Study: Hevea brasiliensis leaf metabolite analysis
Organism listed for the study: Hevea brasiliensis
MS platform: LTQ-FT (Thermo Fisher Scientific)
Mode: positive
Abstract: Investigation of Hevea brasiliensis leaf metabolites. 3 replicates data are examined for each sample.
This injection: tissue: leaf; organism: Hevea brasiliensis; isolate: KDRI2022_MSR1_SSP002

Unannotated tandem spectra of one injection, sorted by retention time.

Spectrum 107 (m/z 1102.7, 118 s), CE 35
1084.6/44
1044.6/23
1043.8/9
989.2/9
971.4/10
893.4/14
892.3/15
745.9/5
666.4/100
665.3/70
648.3/28
647.3/20
608.2/11
607.2/6
537.4/4
487.3/4
486.3/18
485.4/13
340.4/4
339.4/5

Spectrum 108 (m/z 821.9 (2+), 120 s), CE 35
1246.6/42
1227.6/30
1226.5/41
1170.6/24
1169.4/37
1134.5/26
1133.5/42
813.6/44
812.7/100
804.7/52
804.0/25
799.2/39
739.1/51
733.5/24
725.2/37
691.1/29
683.0/35
682.3/57
677.2/42
673.6/23
669.0/37
668.3/42

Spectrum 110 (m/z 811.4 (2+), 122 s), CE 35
1222.6/8
1166.7/5
1165.6/20
1164.5/11
1066.5/8
1065.5/5
995.6/4
802.2/6
794.4/5
793.6/7
788.5/25
737.5/34
736.8/100
728.0/5
723.6/4
722.8/16
680.4/64
667.0/4
666.3/17

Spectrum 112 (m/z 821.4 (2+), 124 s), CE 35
1247.6/23
1246.6/42
1227.6/24
1226.6/44
1170.6/33
1169.5/40
1133.5/42
813.5/18
812.7/100
805.0/21
804.3/82
799.0/17
738.8/31
733.4/19
724.9/25
691.1/22
682.5/90
677.2/32
668.4/61
648.6/18
478.4/20
421.3/18

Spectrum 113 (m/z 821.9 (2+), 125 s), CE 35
1247.6/18
1246.6/27
1227.6/29
1226.5/29
1170.5/16
1169.5/24
1133.6/24
962.4/13
813.5/30
812.8/100
805.1/25
804.2/43
798.9/23
739.0/28
733.7/22
701.7/14
693.6/14
690.8/26
682.5/57
677.4/16
668.5/55
478.3/21

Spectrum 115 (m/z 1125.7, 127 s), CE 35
1107.7/29
1106.7/7
1097.5/5
1067.6/100
1066.7/38
1039.7/5
996.7/6

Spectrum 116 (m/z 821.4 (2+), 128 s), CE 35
1247.6/35
1246.7/36
1227.6/32
1226.6/48
1170.5/23
1169.5/38
1133.5/44
813.2/100
812.4/56
805.1/22
804.3/63
799.1/30
739.1/67
725.1/35
690.8/17
683.0/27
682.4/67
677.0/25
668.6/66
648.4/17
478.4/22
396.3/27

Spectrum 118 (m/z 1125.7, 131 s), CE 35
1107.7/24
1106.6/7
1067.6/100
1066.7/33
1065.7/4
1039.6/5
996.5/7

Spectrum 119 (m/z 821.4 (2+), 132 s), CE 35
1247.7/13
1246.6/30
1227.6/21
1226.5/34
1170.5/14
1169.4/34
1134.6/14
1133.5/30
812.7/100
804.2/69
799.2/20
739.0/43
724.9/16
702.1/14
691.0/21
682.5/74
676.7/18
668.3/39
648.4/15
577.3/14
478.3/20
396.4/15

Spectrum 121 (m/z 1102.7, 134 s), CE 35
1084.6/49
1044.5/26
1043.8/5
989.7/9
893.6/5
892.7/16
666.4/100
665.3/68
648.3/28
647.3/11
608.3/10
607.5/10
536.3/6
515.4/6
504.3/6
487.3/6
486.3/23
485.5/27
484.8/5
391.2/5
340.2/7
339.2/5

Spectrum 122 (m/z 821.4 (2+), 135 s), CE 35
1247.5/21
1246.6/28
1227.6/20
1226.5/29
1169.5/36
1134.6/19
1133.5/25
813.6/30
812.7/100
804.8/51
803.9/17
799.2/20
739.5/18
738.8/24
733.6/18
730.7/17
725.2/21
691.1/27
682.5/65
677.2/23
668.5/50
478.2/22

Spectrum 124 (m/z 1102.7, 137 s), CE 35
1084.6/44
1074.7/8
1044.5/29
989.5/5
971.6/6
893.6/12
892.3/6
860.4/5
666.4/100
665.3/75
648.3/28
647.3/13
608.3/10
536.1/6
505.2/6
487.3/12
486.4/14
485.4/15
391.5/4
372.2/6
357.1/4
339.2/9

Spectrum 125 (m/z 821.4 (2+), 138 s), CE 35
1246.7/45
1227.6/25
1226.5/41
1170.6/20
1169.5/40
1133.5/23
962.5/15
812.6/100
804.5/38
803.8/17
799.2/34
747.5/18
739.1/33
733.7/26
725.0/31
690.9/21
682.9/29
682.3/43
674.1/16
668.5/53
659.8/19
478.2/23

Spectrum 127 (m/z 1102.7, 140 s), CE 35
1084.7/62
1044.4/34
971.5/8
893.5/6
892.3/9
834.6/4
746.1/8
666.4/100
665.3/96
648.4/27
647.3/38
619.3/6
608.3/11
607.2/7
504.4/5
487.2/9
486.1/19
485.3/12
422.2/5
391.1/4

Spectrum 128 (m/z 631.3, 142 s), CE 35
599.3/100
567.3/5
387.2/7
365.3/5

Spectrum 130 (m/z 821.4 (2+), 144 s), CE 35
1247.7/22
1246.6/40
1227.6/27
1226.5/46
1170.5/17
1169.5/31
1133.5/29
1070.4/20
962.4/22
813.5/25
812.7/100
804.2/73
738.8/32
733.7/28
725.1/39
691.1/26
682.9/25
682.2/50
677.0/23
668.3/44
660.1/17
478.4/20

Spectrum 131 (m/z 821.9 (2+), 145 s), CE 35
1247.6/18
1246.6/22
1227.5/23
1226.5/32
1170.5/13
1169.5/25
1134.5/13
1133.5/26
813.5/28
812.7/100
804.3/44
799.0/14
739.1/31
733.5/12
725.8/14
725.0/13
702.1/13
691.1/13
682.4/49
677.0/24
668.5/42
478.4/16

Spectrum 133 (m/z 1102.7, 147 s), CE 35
1084.6/55
1074.4/6
1044.6/18
1044.0/6
971.6/7
971.0/8
892.4/16
859.7/5
834.7/10
746.3/5
666.3/100
665.2/67
648.4/34
647.4/29
633.6/7
608.1/6
607.2/13
504.3/5
487.2/7
486.3/11
485.4/14
339.3/8

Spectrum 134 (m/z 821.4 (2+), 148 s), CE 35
1247.7/18
1246.6/44
1226.5/52
1169.5/55
1133.5/39
962.5/21
813.0/99
812.4/36
804.9/18
804.2/82
799.2/22
739.0/51
733.5/33
724.9/30
690.8/22
682.6/100
677.0/50
668.9/23
668.3/31
648.3/27
577.3/19
478.3/22

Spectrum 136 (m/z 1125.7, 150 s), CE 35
1107.6/29
1106.7/9
1097.6/4
1067.7/100
1066.8/54
1066.1/9
1039.7/4
996.7/8
995.7/5

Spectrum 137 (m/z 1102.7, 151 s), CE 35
1084.7/56
1084.0/5
1044.7/24
1044.0/11
988.8/4
971.5/10
892.4/13
745.9/5
666.4/100
665.3/89
648.3/40
647.3/19
633.4/12
608.5/12
607.5/7
536.2/5
514.1/7
505.2/7
486.3/9
485.4/21
392.3/6
372.3/5

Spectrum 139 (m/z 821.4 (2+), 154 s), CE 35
1247.6/24
1246.6/28
1227.6/27
1226.5/37
1170.6/19
1169.5/29
1133.5/29
962.5/15
813.6/36
812.7/100
805.1/26
804.2/44
799.3/21
739.1/35
733.6/26
725.6/16
690.8/17
683.3/15
682.5/69
668.6/52
660.1/17
478.3/21

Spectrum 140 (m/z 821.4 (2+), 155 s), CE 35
1247.7/29
1246.6/50
1227.6/36
1226.5/46
1170.5/24
1169.5/53
1133.5/38
813.1/73
812.4/66
804.5/75
803.7/32
799.1/41
739.0/76
725.1/25
702.1/26
693.6/25
690.9/26
682.5/100
668.5/61
660.1/25
648.4/24
478.3/27

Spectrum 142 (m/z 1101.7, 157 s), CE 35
1083.7/35
1043.5/16
988.4/4
970.5/5
892.3/7
891.5/9
745.1/5
665.4/100
647.4/28
607.3/10
504.2/5
486.4/7
485.3/20
339.3/5

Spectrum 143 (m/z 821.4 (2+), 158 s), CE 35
1247.6/25
1246.6/28
1227.5/22
1226.6/36
1170.6/17
1169.5/34
1133.6/34
813.6/33
812.7/100
805.0/26
804.2/40
791.6/16
739.6/21
738.8/22
733.7/23
725.0/25
691.0/29
682.5/84
677.1/20
668.6/56
648.3/26
478.2/21

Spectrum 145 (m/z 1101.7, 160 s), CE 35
1083.6/28
1043.6/21
988.3/5
970.5/6
892.4/6
891.6/4
665.3/100
647.3/24
607.4/10
504.4/4
486.3/9
485.2/12

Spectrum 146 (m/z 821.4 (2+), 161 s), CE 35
1247.6/21
1246.6/45
1227.5/30
1226.5/46
1170.5/18
1169.5/34
1133.5/30
813.4/26
812.6/100
805.1/22
804.3/44
739.0/38
733.7/22
725.1/22
690.7/15
682.9/33
682.3/47
677.0/21
669.5/15
668.6/54
577.3/15
478.3/19

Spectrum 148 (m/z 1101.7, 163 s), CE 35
1083.6/27
1043.4/18
970.5/7
892.5/6
891.6/5
665.2/100
647.3/26
632.4/4
607.3/9
514.3/4
486.2/9
485.2/14
339.3/5

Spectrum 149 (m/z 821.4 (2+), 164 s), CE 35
1247.6/20
1246.6/32
1227.6/24
1226.5/41
1169.5/26
1134.5/18
1133.5/21
813.6/37
812.7/100
805.0/17
804.2/45
799.3/21
739.1/35
733.6/22
725.2/21
691.0/22
683.0/41
682.2/36
677.0/20
668.6/41
478.2/17
396.2/17

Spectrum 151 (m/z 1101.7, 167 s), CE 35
1083.6/31
1043.5/17
665.3/100
647.3/34
607.4/15
598.4/5
486.3/8
485.3/17
339.3/5

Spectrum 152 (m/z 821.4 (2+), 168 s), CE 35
1247.6/24
1246.6/45
1227.6/31
1226.5/50
1170.6/23
1169.5/39
1134.4/22
1133.5/33
813.4/31
812.7/100
804.7/48
804.0/63
799.2/40
739.0/48
733.4/26
702.0/21
690.9/31
682.9/23
682.3/69
677.1/36
668.4/78
396.3/21

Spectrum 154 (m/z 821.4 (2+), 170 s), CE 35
1247.6/16
1246.6/38
1226.5/53
1169.4/40
1134.6/16
1133.6/25
962.5/15
812.7/100
804.5/63
799.2/36
738.8/35
734.0/17
733.3/23
725.1/22
702.0/15
682.5/72
677.0/19
669.0/16
668.3/39
648.4/17
583.3/15
478.3/21

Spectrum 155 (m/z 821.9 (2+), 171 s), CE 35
1247.6/26
1246.6/36
1227.6/26
1226.5/40
1170.5/23
1169.5/34
1134.5/16
1133.6/29
813.6/35
812.7/100
805.1/36
804.2/36
799.1/22
739.0/45
733.3/20
725.0/21
691.1/15
682.5/77
677.0/23
668.6/51
583.4/15
478.2/18

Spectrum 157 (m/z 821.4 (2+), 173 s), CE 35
1247.6/18
1246.6/26
1227.5/25
1226.5/36
1170.5/20
1169.4/34
1133.5/26
813.5/29
812.7/100
805.2/18
804.3/46
799.2/18
739.6/22
738.8/25
733.5/20
725.1/28
693.5/18
691.1/22
682.5/76
677.1/20
669.0/33
668.3/30

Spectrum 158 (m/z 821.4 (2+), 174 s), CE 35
1247.7/24
1246.6/41
1227.5/30
1226.5/56
1169.5/46
1134.5/25
1133.4/50
813.5/22
812.7/100
804.6/51
803.8/31
799.0/51
739.0/48
733.6/40
702.0/31
682.8/32
682.2/62
676.9/30
668.5/80
648.5/30
478.3/25
396.3/23

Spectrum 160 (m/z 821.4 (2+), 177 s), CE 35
1247.7/22
1246.5/46
1227.6/34
1226.5/56
1169.5/47
1134.6/25
1133.5/45
813.0/82
812.4/56
804.4/62
799.1/31
792.2/18
739.0/41
733.3/29
693.4/22
691.0/32
682.5/100
676.8/31
668.5/82
648.4/22
478.3/24
396.3/20

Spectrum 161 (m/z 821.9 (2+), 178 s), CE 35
1247.6/20
1246.6/28
1227.6/18
1226.5/37
1170.5/18
1169.6/39
1134.6/17
1133.5/32
962.4/16
813.5/34
812.7/100
804.4/58
799.2/15
739.5/23
738.8/23
733.7/23
725.2/20
690.9/20
683.1/31
682.3/62
668.6/52
478.3/21

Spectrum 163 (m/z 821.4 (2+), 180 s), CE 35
1246.6/30
1227.6/16
1226.5/45
1170.5/19
1169.4/32
1133.5/26
962.5/19
813.6/30
812.7/100
805.1/19
804.3/45
799.2/21
739.4/19
738.8/27
733.7/27
725.0/32
691.0/31
682.6/64
677.1/18
669.0/21
668.3/32
478.3/20

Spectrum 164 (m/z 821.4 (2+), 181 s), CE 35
1247.7/20
1246.6/35
1227.6/25
1226.5/40
1170.5/19
1169.5/34
1134.5/15
1133.4/24
812.7/100
804.9/19
804.2/70
799.1/22
738.8/37
725.1/26
690.8/18
683.1/18
682.3/57
676.8/16
673.8/14
668.4/44
478.3/26
396.3/16

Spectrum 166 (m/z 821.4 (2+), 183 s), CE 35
1246.6/41
1227.7/36
1226.6/52
1170.5/28
1169.4/38
1134.5/22
1133.6/41
813.6/48
812.7/100
805.0/32
804.1/70
799.1/31
739.1/61
733.6/35
725.1/32
702.1/25
691.0/28
683.1/46
682.3/39
677.2/27
668.5/73
478.2/25

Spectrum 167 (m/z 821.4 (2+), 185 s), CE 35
1247.6/36
1246.6/55
1227.7/32
1226.5/58
1169.5/53
1141.7/22
1133.6/48
813.2/100
812.4/63
804.7/61
803.8/35
799.1/23
739.5/27
738.8/32
733.5/34
701.9/24
682.6/74
677.1/41
668.6/69
648.5/29
478.3/34
421.2/21

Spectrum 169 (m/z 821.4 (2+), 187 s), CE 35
1247.6/22
1246.5/34
1227.5/23
1226.5/33
1169.5/37
1134.5/21
1133.5/25
1070.5/16
812.7/100
805.1/16
804.2/59
799.2/35
738.9/31
733.6/26
690.9/23
682.9/21
682.2/50
677.2/26
668.9/21
668.2/21
478.2/26
396.2/15

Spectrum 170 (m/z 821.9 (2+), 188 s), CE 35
1246.6/31
1227.5/25
1226.5/31
1170.5/21
1169.5/28
1134.5/17
1133.5/30
1070.4/13
813.5/31
812.7/100
804.2/48
799.1/15
739.1/29
733.7/16
725.0/25
690.9/18
682.5/70
677.1/19
668.6/41
648.3/23
577.3/14
478.3/21

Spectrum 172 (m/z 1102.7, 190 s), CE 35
1084.6/61
1044.6/41
1043.7/6
971.6/10
893.5/6
892.5/9
835.5/6
834.3/6
666.3/100
665.3/76
648.4/39
647.4/17
633.5/7
619.5/6
608.4/9
607.6/8
505.2/5
504.2/5
486.3/21
485.2/27
340.4/6
339.2/7

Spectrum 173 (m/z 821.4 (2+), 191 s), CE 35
1247.6/20
1246.6/29
1227.6/29
1226.5/45
1170.6/34
1169.4/35
1133.5/27
813.1/100
812.4/56
804.6/80
799.2/33
739.5/28
738.8/29
733.7/31
725.1/37
691.0/26
682.4/81
677.0/25
668.6/67
648.4/24
478.3/18
396.3/22

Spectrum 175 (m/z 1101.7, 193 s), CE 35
1083.6/33
1043.6/18
892.4/5
891.5/6
834.2/5
665.3/100
647.4/22
632.5/4
607.3/10
504.4/5
486.2/7
485.3/16
339.1/4

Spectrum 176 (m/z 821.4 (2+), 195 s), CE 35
1247.6/20
1246.6/32
1227.6/18
1226.5/39
1169.5/33
1133.5/32
962.5/17
813.6/35
812.8/100
805.0/30
804.1/38
799.1/20
739.0/34
733.6/24
691.2/18
683.0/53
682.4/48
677.2/22
668.5/58
648.4/17
478.2/23
396.3/17

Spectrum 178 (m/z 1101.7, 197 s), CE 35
1083.7/27
1043.4/15
892.5/5
745.5/4
665.4/100
647.3/33
607.4/9
486.4/7
485.3/11
372.1/4
339.2/6

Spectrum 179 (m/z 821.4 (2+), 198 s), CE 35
1247.6/23
1246.6/29
1227.6/24
1226.5/40
1170.5/23
1169.4/37
1133.5/21
1070.5/16
813.6/22
812.8/100
805.0/16
804.2/42
799.1/25
739.5/22
738.9/24
725.2/19
702.1/16
691.0/25
682.5/76
677.0/30
668.5/47
396.3/16

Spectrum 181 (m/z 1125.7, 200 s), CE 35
1107.7/28
1106.8/10
1097.6/4
1067.6/100
1066.6/46
1039.6/5
996.6/7
995.6/4

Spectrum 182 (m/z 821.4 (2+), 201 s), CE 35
1247.6/15
1246.6/33
1227.5/20
1226.5/40
1170.6/14
1169.5/21
1141.5/14
1133.5/22
812.7/67
804.9/16
804.2/34
799.6/16
798.8/15
739.0/29
733.7/31
725.2/34
690.8/15
682.6/100
677.2/25
668.5/55
648.4/16
478.2/16

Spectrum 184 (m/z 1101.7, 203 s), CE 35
1083.6/28
1043.4/20
970.5/5
892.5/6
891.3/5
665.4/100
647.3/30
607.1/9
504.3/6
486.3/8
485.3/17
339.3/7

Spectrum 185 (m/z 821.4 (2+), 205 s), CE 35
1246.7/25
1226.5/48
1169.4/36
1134.5/19
1133.5/32
813.6/22
812.7/100
804.2/57
799.3/27
791.2/20
739.0/40
733.6/17
725.1/15
701.8/19
691.1/27
682.9/33
682.3/58
668.9/28
668.3/35
583.4/28
577.3/20
478.4/22

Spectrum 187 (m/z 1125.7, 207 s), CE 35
1107.7/30
1106.7/6
1067.7/100
1066.7/28
996.6/6

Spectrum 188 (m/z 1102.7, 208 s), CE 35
1084.6/52
1044.5/36
989.4/5
971.6/10
893.5/12
892.8/14
891.9/4
666.4/100
665.3/71
648.4/26
647.3/21
633.3/4
608.4/11
607.4/10
536.2/6
515.4/5
505.5/7
504.3/11
487.2/5
486.4/19
485.3/13
339.2/5

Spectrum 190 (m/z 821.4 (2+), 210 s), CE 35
1247.7/25
1246.6/50
1227.5/22
1226.5/42
1169.5/62
1133.5/41
813.6/21
812.7/100
805.0/21
804.2/59
799.2/39
738.9/62
733.4/19
725.0/28
702.2/24
682.9/33
682.3/42
668.5/67
648.4/32
577.3/20
478.3/26
396.3/23

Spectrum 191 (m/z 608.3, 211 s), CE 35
577.2/10
448.3/45
436.2/5
397.3/21
396.3/86
395.3/100
368.3/4
364.4/4
363.3/10
195.2/7

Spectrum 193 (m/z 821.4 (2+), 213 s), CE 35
1247.5/18
1246.6/38
1227.6/22
1226.6/41
1169.5/41
1134.6/16
1133.6/41
1070.6/15
962.5/15
945.1/15
812.8/100
804.3/50
799.0/27
790.7/14
739.2/39
724.8/21
691.0/26
682.5/82
677.0/37
668.6/63
648.5/26
478.3/22

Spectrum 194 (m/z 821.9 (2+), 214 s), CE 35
1247.5/30
1246.5/35
1227.5/21
1226.5/27
1170.5/22
1169.5/32
1134.5/17
1133.5/34
813.5/29
812.8/100
805.1/30
804.3/43
799.6/21
739.0/53
733.5/24
724.9/24
690.9/24
683.0/38
682.3/36
677.0/16
668.6/36
478.2/22

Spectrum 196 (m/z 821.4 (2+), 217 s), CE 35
1247.7/27
1246.5/29
1227.6/24
1226.5/48
1170.4/26
1169.5/39
1133.5/35
813.7/30
812.8/100
805.0/28
804.3/47
799.6/22
799.0/21
739.1/34
733.7/20
702.1/27
683.0/45
682.3/57
677.2/23
668.5/44
478.3/23
396.1/19

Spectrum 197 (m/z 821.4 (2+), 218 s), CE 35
1247.6/17
1246.5/38
1227.6/14
1226.5/42
1170.5/16
1169.4/36
1133.6/27
1070.4/17
962.6/14
813.5/20
812.7/100
805.0/17
804.2/39
799.2/19
739.0/24
733.6/13
693.7/15
690.9/16
682.4/76
668.4/57
648.4/17
478.3/26

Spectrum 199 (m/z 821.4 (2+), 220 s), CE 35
1246.6/46
1227.5/38
1226.5/52
1170.5/26
1169.5/43
1134.5/29
1133.5/33
813.4/53
812.7/90
804.9/31
804.2/67
799.1/27
747.4/23
739.0/50
734.3/28
733.4/25
725.1/32
682.6/100
676.9/28
668.5/76
648.5/24
478.3/27

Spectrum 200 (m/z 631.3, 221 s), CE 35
599.2/100
567.3/9
419.2/4
387.3/6
365.2/5
